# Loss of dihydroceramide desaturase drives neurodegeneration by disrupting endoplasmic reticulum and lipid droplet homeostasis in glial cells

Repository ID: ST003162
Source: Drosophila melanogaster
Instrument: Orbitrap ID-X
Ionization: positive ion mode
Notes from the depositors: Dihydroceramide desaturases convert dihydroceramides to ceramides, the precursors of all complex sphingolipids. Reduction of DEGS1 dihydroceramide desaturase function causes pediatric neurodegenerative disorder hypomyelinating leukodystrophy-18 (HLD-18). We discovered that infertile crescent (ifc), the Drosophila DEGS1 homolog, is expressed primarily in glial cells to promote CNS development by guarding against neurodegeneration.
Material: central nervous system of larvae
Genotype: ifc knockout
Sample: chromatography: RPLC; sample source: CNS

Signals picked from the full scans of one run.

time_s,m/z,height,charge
924,947.468,5.6e4,-
924,924.491,5.0e4,-
924,1053.424,4.7e4,-
925,884.682,5.6e4,-
925,618.513,1.4e5,-
926,242.917,1.1e5,-
926,1059.440,4.7e4,-
926,440.863,5.7e4,-
926,589.461,1.2e5,1
926,603.477,1.1e5,1
926,418.881,8.8e4,-
927,567.406,9.8e4,1
927,646.544,1.9e5,1
927,255.945,6.5e4,-
927,683.510,5.1e4,1
927,556.442,4.9e4,-
929,837.620,8.6e4,1
929,686.473,8.9e4,-
929,901.513,7.5e4,-
929,575.445,4.8e4,-
930,1061.509,8.1e4,-
930,1083.492,5.3e4,-
930,656.401,5.2e4,-
930,1001.481,4.5e4,-
930,907.528,1.5e5,1
930,756.554,8.3e4,-
930,767.543,7.7e4,2
930,964.684,5.1e4,-
930,906.606,5.1e4,-
930,290.269,3.9e4,-
930,537.380,4.1e4,-
931,804.613,2.5e5,1
931,680.582,7.4e4,-
931,1172.803,6.2e4,-
931,890.515,5.7e4,2
931,786.516,4.8e4,-
931,818.628,1.9e5,-
931,934.533,1.7e5,-
931,759.625,1.5e5,-
931,859.511,1.0e5,-
931,757.558,8.6e4,-
931,782.055,8.4e4,-
931,1422.051,7.5e4,1
931,911.513,6.5e4,-
931,605.542,5.1e4,-
931,615.458,4.5e4,-
931,860.693,2.5e5,1
931,842.521,2.2e5,-
931,797.528,2.1e5,-
931,1159.331,1.5e5,2
931,838.509,1.3e5,-
931,778.545,1.2e5,-
931,1202.321,6.9e4,-
931,1156.824,5.2e4,-
932,638.535,1.9e5,1
932,814.640,1.3e5,-
932,800.477,4.7e4,-
932,927.499,4.4e4,-
932,967.696,4.3e4,-
932,769.559,2.9e5,2
932,866.532,2.4e5,1
932,1148.339,1.3e5,2
932,831.658,1.2e5,-
932,820.031,1.1e5,-
932,883.600,9.4e4,-
932,938.491,6.7e4,-
932,729.526,6.4e4,-
932,916.526,6.4e4,-
932,600.468,5.0e4,-
932,973.484,4.9e4,-
932,882.507,4.7e4,-
932,399.264,4.5e4,-
932,721.558,4.3e4,-
932,626.215,2.0e5,1
932,843.525,1.3e5,-
932,888.604,1.1e5,1
932,880.024,8.8e4,-
932,1157.326,5.9e4,-
932,873.706,4.5e4,-
932,705.519,4.5e4,-
933,849.542,1.8e5,1
933,935.536,1.1e5,-
933,1258.303,6.2e4,1
933,812.038,5.9e4,-
933,559.392,4.2e4,-
933,957.518,2.7e5,1
933,807.585,2.0e5,1
933,878.261,1.6e5,-
933,1149.343,1.3e5,-
933,1160.334,1.3e5,2
933,778.044,1.3e5,-
933,815.644,7.6e4,-
933,658.510,6.6e4,-
933,798.530,6.2e4,-
933,866.026,5.9e4,-
933,893.276,5.9e4,-
933,1173.306,5.8e4,-
933,832.661,4.0e4,-
934,978.496,2.6e5,-
934,972.481,9.1e4,-
